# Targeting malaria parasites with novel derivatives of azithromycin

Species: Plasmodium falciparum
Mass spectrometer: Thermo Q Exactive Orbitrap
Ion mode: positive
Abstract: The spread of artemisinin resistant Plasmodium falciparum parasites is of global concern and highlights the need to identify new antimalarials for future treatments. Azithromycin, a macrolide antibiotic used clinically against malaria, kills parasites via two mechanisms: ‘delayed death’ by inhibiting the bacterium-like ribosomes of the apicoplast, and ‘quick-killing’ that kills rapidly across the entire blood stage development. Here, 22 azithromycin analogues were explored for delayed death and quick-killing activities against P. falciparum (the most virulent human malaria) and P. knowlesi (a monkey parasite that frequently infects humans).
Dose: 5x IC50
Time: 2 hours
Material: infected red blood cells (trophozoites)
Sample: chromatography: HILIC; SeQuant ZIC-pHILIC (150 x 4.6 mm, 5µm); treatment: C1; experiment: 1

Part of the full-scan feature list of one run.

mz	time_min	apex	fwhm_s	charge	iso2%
193.143	5.57	3.4e4	6	-	-
87.400	5.60	5.3e4	4	-	-
104.070	5.60	5.1e4	36	-	-
835.666	5.60	4.0e4	21	-	-
343.197	5.60	3.8e4	12	-	-
212.074	5.62	4.1e4	10	-	-
428.425	5.62	2.6e4	14	-	-
87.624	5.65	1.1e5	5	-	-
878.813	5.65	4.0e4	15	-	-
358.368	5.65	3.0e4	13	-	-
87.400	5.67	4.4e4	5	-	-
100.112	5.67	3.7e4	12	-	-
904.831	5.67	3.7e4	9	-	-
1010.765	5.68	5.3e4	4	-	-
453.892	5.68	3.0e4	8	-	-
196.097	5.68	2.7e4	8	-	-
770.562	5.70	3.0e4	7	-	-
188.032	5.70	2.8e4	21	-	-
274.274	5.71	2.9e4	41	-	-
198.128	5.73	9.8e4	43	-	-
87.624	5.73	8.3e4	19	-	-
277.180	5.73	3.1e4	4	-	-
874.788	5.73	2.7e4	6	-	-
183.099	5.75	5.8e4	30	-	-
152.128	5.75	4.6e4	7	-	-
112.087	5.75	4.2e4	94	-	-
157.086	5.75	3.2e4	4	-	-
430.823	5.75	2.8e4	15	-	-
837.615	5.75	2.6e4	10	-	-
217.154	5.76	6.2e4	8	-	-
393.223	5.76	6.2e4	7	-	-
307.115	5.76	6.1e4	23	-	-
850.786	5.76	3.7e4	5	-	-
229.181	5.76	3.0e4	8	-	-
215.126	5.76	2.8e4	12	-	-
236.181	5.76	2.6e4	19	-	-
476.250	5.78	1.9e5	7	1	-
530.281	5.78	1.0e5	6	1	-
196.126	5.78	2.6e4	11	-	-
209.165	5.78	2.6e4	16	-	-
